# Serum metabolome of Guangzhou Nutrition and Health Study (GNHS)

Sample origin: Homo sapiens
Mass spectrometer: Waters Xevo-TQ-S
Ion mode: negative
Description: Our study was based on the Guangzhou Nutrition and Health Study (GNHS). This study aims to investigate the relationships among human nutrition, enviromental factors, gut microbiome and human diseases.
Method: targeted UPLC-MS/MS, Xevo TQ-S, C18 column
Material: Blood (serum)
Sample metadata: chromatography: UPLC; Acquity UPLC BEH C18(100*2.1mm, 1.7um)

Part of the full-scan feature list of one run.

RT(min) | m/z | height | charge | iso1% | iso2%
5.16 | 418.900 | 5.7e4 | - | - | -
5.29 | 222.000 | 2.0e5 | - | - | -
5.35 | 301.900 | 4.7e3 | - | - | -
5.39 | 225.000 | 1.7e6 | - | - | -
5.39 | 222.000 | 1.3e5 | - | - | -
5.51 | 222.000 | 5.4e3 | - | - | -
5.53 | 418.900 | 2.9e4 | - | - | -
5.55 | 225.000 | 1.4e4 | - | - | -
5.63 | 222.000 | 4.4e4 | - | - | -
5.64 | 407.000 | 2.1e3 | - | - | -
5.69 | 225.000 | 1.3e4 | - | - | -
5.72 | 398.100 | 1.5e6 | - | - | -
5.81 | 286.000 | 1.0e5 | - | - | -
5.93 | 373.000 | 9.9e5 | - | - | -
5.93 | 222.000 | 1.6e4 | - | - | -
